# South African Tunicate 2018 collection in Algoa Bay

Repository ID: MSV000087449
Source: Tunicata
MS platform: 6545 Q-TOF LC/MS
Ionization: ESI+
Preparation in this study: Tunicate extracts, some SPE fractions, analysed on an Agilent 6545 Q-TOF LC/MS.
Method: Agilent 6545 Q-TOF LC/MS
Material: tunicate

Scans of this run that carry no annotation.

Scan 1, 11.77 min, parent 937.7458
<mz_array>93.0712 95.0865 265.2515 321.2387 337.2792 486.3701 536.4582 541.2075 606.5526 639.4907 640.4942 657.5057 658.1864 937.7463</mz_array>
<intensity_array>10.5 7.7 7.2 6.6 3.3 6.8 2.1 5.6 6.7 13.7 8.6 12.5 3.5 100.0</intensity_array>

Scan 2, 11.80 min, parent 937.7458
<mz_array>77.0374 312.2424 639.5049 685.6491 887.6420 937.7437</mz_array>
<intensity_array>9.4 4.4 5.8 1.2 1.9 100.0</intensity_array>

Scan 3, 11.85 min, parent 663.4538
<mz_array>57.0717 109.0992 164.9196 251.0449 327.0753 363.1696 383.1391 439.2035 440.2035 441.2087 495.2668 496.2682 551.3257 552.3303</mz_array>
<intensity_array>23.3 16.5 10.7 18.7 11.7 10.8 34.2 97.3 41.9 27.3 100.0 96.4 26.0 9.1</intensity_array>

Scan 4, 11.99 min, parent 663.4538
<mz_array>57.0699 327.0771 383.1398 384.1407 439.2029 440.2039 495.2654 496.2695 497.2725 551.3273 552.3326 607.3875</mz_array>
<intensity_array>26.3 10.4 24.6 4.9 77.1 19.0 100.0 47.4 8.1 13.0 10.9 3.1</intensity_array>

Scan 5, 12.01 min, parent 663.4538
<mz_array>57.0692 83.0863 142.9360 327.0750 383.1414 384.1426 385.1477 439.2040 440.2050 442.2160 495.2672 496.2688 497.2723 551.3328</mz_array>
<intensity_array>11.3 4.9 4.9 9.6 21.1 7.3 3.3 69.3 19.5 3.6 100.0 40.0 16.6 7.0</intensity_array>

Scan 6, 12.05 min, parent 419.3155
<mz_array>57.0715 71.0864 85.1017 149.0238</mz_array>
<intensity_array>54.8 71.8 100.0 45.2</intensity_array>

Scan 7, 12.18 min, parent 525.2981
<mz_array>83.0864 142.9383 143.9396 224.2348 256.2108 371.3546 482.2812</mz_array>
<intensity_array>70.4 100.0 28.9 14.6 8.9 34.7 12.8</intensity_array>

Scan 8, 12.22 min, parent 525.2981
<mz_array>142.9380 242.2113 525.2927</mz_array>
<intensity_array>100.0 15.0 15.9</intensity_array>

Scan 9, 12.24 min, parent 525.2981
<mz_array>73.0270 99.0434 142.9373 144.9435 177.1090 270.2424 425.2878 466.2009 493.3870 525.2961</mz_array>
<intensity_array>5.1 22.4 100.0 33.0 5.8 17.5 19.1 8.2 4.7 22.7</intensity_array>

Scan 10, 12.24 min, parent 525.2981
<mz_array>57.0688 142.9359 283.2669 285.1213 454.4044</mz_array>
<intensity_array>41.7 100.0 17.8 15.3 4.7</intensity_array>

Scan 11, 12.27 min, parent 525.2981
<mz_array>100.9553 142.9376 144.9370 270.2428 283.2642 434.3476 525.3012</mz_array>
<intensity_array>5.8 100.0 11.2 16.4 4.0 7.1 5.3</intensity_array>

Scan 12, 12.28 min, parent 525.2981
<mz_array>136.0740 142.9375 155.0868 283.2646 386.3633</mz_array>
<intensity_array>5.9 100.0 9.1 8.9 5.8</intensity_array>

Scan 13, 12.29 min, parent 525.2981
<mz_array>131.0706 142.9369 144.9334 259.1681 311.2960 433.3161 443.1917 493.1249 525.2936</mz_array>
<intensity_array>16.3 100.0 18.3 12.7 3.9 4.7 6.7 9.7 10.5</intensity_array>

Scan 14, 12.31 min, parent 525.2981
<mz_array>142.9393 143.9378 144.9461 237.2178 269.0880 428.2989 467.2536 525.2945</mz_array>
<intensity_array>100.0 14.1 3.3 8.0 2.4 7.4 4.7 11.0</intensity_array>

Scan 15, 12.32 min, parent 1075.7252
<mz_array>180.1122 653.2065 986.7304 1075.7271</mz_array>
<intensity_array>12.4 22.7 10.1 100.0</intensity_array>

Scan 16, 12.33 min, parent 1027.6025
<mz_array>133.0829 142.9379 143.9367 164.9209 166.9157 250.1890 262.8881 263.8871 264.8864 282.1548 525.3023 528.2554 631.4688 772.5606</mz_array>
<intensity_array>2.7 47.6 10.5 100.0 41.8 7.3 41.6 3.5 5.3 3.9 2.6 3.4 2.6 14.5</intensity_array>

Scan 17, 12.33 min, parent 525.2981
<mz_array>110.0731 142.9379 158.9096 269.2651 293.1972 371.2755 438.6837 525.2911</mz_array>
<intensity_array>3.4 100.0 5.0 4.6 5.0 10.9 3.2 14.4</intensity_array>

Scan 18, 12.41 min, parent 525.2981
<mz_array>123.0637 142.9388 144.9357 280.1889 461.3217 468.2289 525.3053</mz_array>
<intensity_array>6.7 100.0 12.1 2.7 10.5 2.0 6.0</intensity_array>

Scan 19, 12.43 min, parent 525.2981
<mz_array>142.9377 525.2939</mz_array>
<intensity_array>100.0 18.2</intensity_array>

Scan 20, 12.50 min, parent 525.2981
<mz_array>97.1003 142.9383 143.0565 144.9418 163.1102 525.3021</mz_array>
<intensity_array>11.5 100.0 3.1 11.8 16.2 13.2</intensity_array>

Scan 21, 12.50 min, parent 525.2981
<mz_array>57.0708 69.0703 84.0896 142.9379 147.0247 293.2245</mz_array>
<intensity_array>15.8 6.2 5.4 100.0 9.5 14.9</intensity_array>

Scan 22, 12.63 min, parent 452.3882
<mz_array>105.0687 113.0977 125.1318 137.1297 151.1458 157.0984 181.1042 199.1481 258.1822 281.2250 312.2297 394.3531 436.3574 452.3859</mz_array>
<intensity_array>64.8 16.0 58.3 100.0 55.9 64.8 35.2 38.8 25.4 45.5 42.8 34.2 41.3 90.9</intensity_array>

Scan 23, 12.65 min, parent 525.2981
<mz_array>142.9371 143.9360 465.3356 486.2721 509.5181 525.2964</mz_array>
<intensity_array>100.0 5.0 5.6 4.0 4.7 11.5</intensity_array>

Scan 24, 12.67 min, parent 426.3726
<mz_array>57.0688 73.0449 147.1131 160.1224 162.1355 166.1231 185.1327 213.1613 272.1986 336.3241 367.3350 368.3378 385.3414 426.3719</mz_array>
<intensity_array>52.3 22.1 28.4 57.7 51.5 25.0 30.5 39.3 36.6 38.7 23.0 100.0 57.5 51.7</intensity_array>

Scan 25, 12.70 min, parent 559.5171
<mz_array>502.2696 559.5168</mz_array>
<intensity_array>6.5 100.0</intensity_array>

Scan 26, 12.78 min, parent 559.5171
<mz_array>57.0700 123.1164 125.0419 300.2374 319.1877 535.2368 559.5243</mz_array>
<intensity_array>48.1 20.3 50.0 37.9 54.4 20.3 100.0</intensity_array>

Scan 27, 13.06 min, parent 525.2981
<mz_array>100.9555 142.9391 144.9332 158.9106 241.2333 303.1169</mz_array>
<intensity_array>14.9 100.0 27.1 15.5 6.3 2.9</intensity_array>

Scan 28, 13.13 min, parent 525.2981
<mz_array>121.1043 142.9365 144.9343 262.0777 525.2943</mz_array>
<intensity_array>6.5 100.0 16.0 15.0 4.8</intensity_array>

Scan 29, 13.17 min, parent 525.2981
<mz_array>97.1002 142.9382 144.9346 162.1250 175.1149 270.2412 283.2597 492.3690</mz_array>
<intensity_array>6.4 100.0 27.0 11.2 11.7 5.1 4.9 6.7</intensity_array>

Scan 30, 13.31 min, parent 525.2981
<mz_array>142.9381 144.9333 211.2044 270.2384 283.2645 399.2560</mz_array>
<intensity_array>100.0 12.7 7.0 15.0 5.0 2.1</intensity_array>

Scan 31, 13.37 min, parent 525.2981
<mz_array>83.0826 89.0601 142.9375 144.9329 200.1066 407.3631</mz_array>
<intensity_array>8.2 17.8 100.0 16.5 19.4 14.7</intensity_array>

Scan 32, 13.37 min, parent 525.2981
<mz_array>89.0587 133.1044 133.1382 142.9376 165.0528 442.3106</mz_array>
<intensity_array>4.8 87.3 2.0 100.0 56.9 28.0</intensity_array>

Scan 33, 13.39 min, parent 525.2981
<mz_array>58.0737 142.9388 425.3679 427.3536</mz_array>
<intensity_array>11.5 100.0 19.0 18.4</intensity_array>

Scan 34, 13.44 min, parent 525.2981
<mz_array>142.9381 439.2462 493.3153</mz_array>
<intensity_array>100.0 14.4 6.3</intensity_array>

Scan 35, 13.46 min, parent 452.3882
<mz_array>57.0710 69.0702 83.0864 107.0845 123.1184 162.0887 164.1192 197.1086 283.7850 288.2355 354.2728 410.3792 452.3919</mz_array>
<intensity_array>39.6 15.9 65.2 95.9 42.6 37.4 47.3 23.7 15.0 21.6 19.8 21.3 100.0</intensity_array>

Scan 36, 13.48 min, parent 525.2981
<mz_array>142.9367 143.9412 151.1217 221.1375 253.2757 283.2639 457.0868 482.3247</mz_array>
<intensity_array>100.0 13.5 3.0 14.1 7.1 4.8 9.7 7.3</intensity_array>

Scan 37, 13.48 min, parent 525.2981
<mz_array>85.0645 142.9373 161.1298 302.1458</mz_array>
<intensity_array>58.2 100.0 59.0 54.9</intensity_array>

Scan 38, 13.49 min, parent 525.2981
<mz_array>133.0875 142.9376 144.9368 145.0292 239.1519 274.2147 447.3100 483.2891 525.2944</mz_array>
<intensity_array>5.8 100.0 13.9 2.9 13.9 5.7 10.0 2.6 5.4</intensity_array>

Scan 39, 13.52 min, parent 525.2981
<mz_array>73.0631 85.1001 97.1012 145.1005 185.0417 229.1841 274.2513</mz_array>
<intensity_array>100.0 58.9 57.9 54.5 26.2 53.5 80.8</intensity_array>

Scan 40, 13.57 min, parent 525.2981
<mz_array>113.1059 142.9387 386.3019 525.2949</mz_array>
<intensity_array>23.6 100.0 5.2 30.8</intensity_array>

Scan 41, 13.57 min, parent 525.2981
<mz_array>142.9373 172.1103 245.1375 245.1894 283.2567 305.3690 341.2635 344.1314 509.4078</mz_array>
<intensity_array>100.0 18.2 57.5 21.0 27.9 7.5 16.4 26.1 13.9</intensity_array>

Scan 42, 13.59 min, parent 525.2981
<mz_array>131.0843 133.0849 142.9382 144.9394 264.1798 439.3769 444.2054 525.2952</mz_array>
<intensity_array>16.6 29.0 100.0 28.8 2.8 7.6 6.4 14.3</intensity_array>

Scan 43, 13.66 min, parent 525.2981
<mz_array>69.0443 142.9376 144.9407 214.1269 240.2358 525.3000</mz_array>
<intensity_array>8.9 100.0 25.6 22.1 12.0 3.2</intensity_array>

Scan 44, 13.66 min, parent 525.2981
<mz_array>123.1153 125.1305 142.9377 283.2641 317.3191 345.1163 429.3180 443.2622 466.2681</mz_array>
<intensity_array>12.4 3.5 100.0 5.1 3.8 7.9 2.9 2.7 7.6</intensity_array>

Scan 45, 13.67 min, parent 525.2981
<mz_array>69.0695 88.0742 135.1149 142.9378 271.1155 283.2648 370.2712</mz_array>
<intensity_array>31.0 42.0 16.1 100.0 29.6 48.0 11.9</intensity_array>

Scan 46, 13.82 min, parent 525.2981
<mz_array>142.9377 221.1903 283.2628 311.2969 525.2964</mz_array>
<intensity_array>100.0 15.0 7.6 8.8 15.8</intensity_array>

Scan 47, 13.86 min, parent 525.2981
<mz_array>99.0900 142.9389 242.2111 254.2826 262.2664 271.2440 434.0765 468.3786 525.2921</mz_array>
<intensity_array>8.7 100.0 10.6 30.8 4.9 7.4 13.3 7.7 8.0</intensity_array>

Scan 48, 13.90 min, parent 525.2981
<mz_array>89.0588 99.0800 142.9379 144.9348 158.9107 217.1782 243.1310 255.1759 271.1675 296.2903 345.2391 381.3525 443.3931 525.3020</mz_array>
<intensity_array>9.6 13.1 100.0 23.3 13.6 12.9 9.4 5.9 10.9 19.3 19.0 6.5 3.9 4.4</intensity_array>

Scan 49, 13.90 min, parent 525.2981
<mz_array>85.1012 93.0693 142.9370 143.3933</mz_array>
<intensity_array>35.9 94.7 100.0 14.6</intensity_array>

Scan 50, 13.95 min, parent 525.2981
<mz_array>114.1281 142.9380 143.9398 223.0611 270.2416 410.3152 484.2444 525.2911</mz_array>
<intensity_array>12.7 100.0 29.2 8.9 14.7 5.2 9.6 9.7</intensity_array>

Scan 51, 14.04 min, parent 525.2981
<mz_array>93.0708 97.1017 97.9531 107.0837 142.9375 143.0578 145.0990 163.1470 280.7258 283.2644 291.2112</mz_array>
<intensity_array>6.7 3.8 7.5 14.8 100.0 7.2 18.6 4.0 2.1 20.6 8.0</intensity_array>

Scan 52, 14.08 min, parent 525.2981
<mz_array>55.0544 142.9371 144.9351 175.1481 215.1803 221.1897 230.1064 233.1535 283.2644 312.2728 316.2806 427.3472 431.2922 525.2916</mz_array>
<intensity_array>8.7 100.0 9.8 3.6 4.4 10.1 6.3 12.5 5.4 9.3 12.5 10.2 3.8 5.6</intensity_array>

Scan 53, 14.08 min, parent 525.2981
<mz_array>83.0877 97.0646 111.1179 116.0698 142.9401 164.0715 259.2077 261.0851 270.2408 370.0840 386.2335 438.5266 449.3319 462.3225</mz_array>
<intensity_array>22.1 49.3 33.0 77.0 100.0 51.3 7.9 26.4 66.2 68.6 8.5 23.9 42.3 43.7</intensity_array>

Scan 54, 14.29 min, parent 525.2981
<mz_array>142.9377 144.9339 234.1457 283.2356 283.2588 351.8699 385.2758 431.2914 445.2846 467.3175 468.2289 469.3124 525.2957</mz_array>
<intensity_array>100.0 23.0 7.3 2.9 7.6 2.3 3.3 5.8 9.0 4.8 5.9 5.7 12.9</intensity_array>

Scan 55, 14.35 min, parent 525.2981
<mz_array>73.0274 84.0438 89.0587 133.0829 142.9381 144.9349 184.0743 213.1207 245.1349 283.2623 441.2329 481.2286 496.3060 525.2963</mz_array>
<intensity_array>5.5 6.4 5.1 3.7 100.0 5.4 7.0 2.6 4.6 6.8 4.9 2.6 9.0 5.6</intensity_array>

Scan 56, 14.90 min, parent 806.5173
<mz_array>57.0710 71.0849 86.1036 97.1000 137.0593 184.0726 575.4676 589.4839 590.4829 591.4838 621.5117 622.5116 774.4946 806.5063</mz_array>
<intensity_array>22.9 22.9 18.8 21.6 17.3 42.5 18.6 100.0 28.4 18.1 65.5 51.3 41.3 17.4</intensity_array>

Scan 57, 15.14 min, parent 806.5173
<mz_array>85.1020 209.9802 239.2730 589.4810 590.4860 591.4838 621.5098 622.5151 624.5195 733.5944 739.4473 765.9909 774.4871 775.4915</mz_array>
<intensity_array>43.9 16.6 21.1 79.1 31.8 32.6 100.0 30.2 21.4 17.5 14.7 17.7 29.0 15.2</intensity_array>

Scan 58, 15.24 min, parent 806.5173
<mz_array>61.0392 71.0837 184.0719 295.2976 326.2424 589.4841 592.4891 621.5060 622.4987 623.5150 625.6796 726.1113 774.9350 785.8544</mz_array>
<intensity_array>30.4 65.5 95.8 31.4 68.3 100.0 49.4 39.7 37.0 70.9 64.6 33.9 60.4 32.1</intensity_array>

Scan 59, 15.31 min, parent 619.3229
<mz_array>72.9370 81.0348 89.0617 113.9635 114.9585 151.1131 161.9715 183.1150 184.0748 253.1001 265.1191 314.8321 317.7982 478.5805</mz_array>
<intensity_array>13.1 4.2 7.0 100.0 7.2 6.8 13.4 10.0 3.9 4.0 4.5 8.5 12.2 10.3</intensity_array>

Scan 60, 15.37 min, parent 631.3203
<mz_array>193.9216 234.9485 235.9417 333.1901 369.8308 429.2176 447.3459 520.6993 549.2721 556.6614 572.1880 587.6347 588.7303 598.4239</mz_array>
<intensity_array>100.0 24.0 24.8 12.5 35.0 18.8 25.6 42.9 40.7 39.0 27.6 9.7 14.1 19.5</intensity_array>

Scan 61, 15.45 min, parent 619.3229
<mz_array>85.0995 89.0607 111.1144 113.9633 133.0838 177.1122 193.9193 206.9016 236.9455 274.8304 339.1990 493.2019 499.2899 584.7245</mz_array>
<intensity_array>14.0 25.8 13.1 67.6 21.0 31.0 100.0 15.0 14.4 28.3 30.5 24.9 20.0 13.4</intensity_array>

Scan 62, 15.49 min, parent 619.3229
<mz_array>72.9362 103.0371 113.9620 133.0848 154.9890 163.9650 177.1091 177.9479 193.9214 208.0728 274.8015 448.7091 500.2168 512.0073</mz_array>
<intensity_array>14.5 100.0 96.2 28.5 48.1 22.8 23.0 14.8 48.0 18.1 16.9 16.6 26.5 18.8</intensity_array>
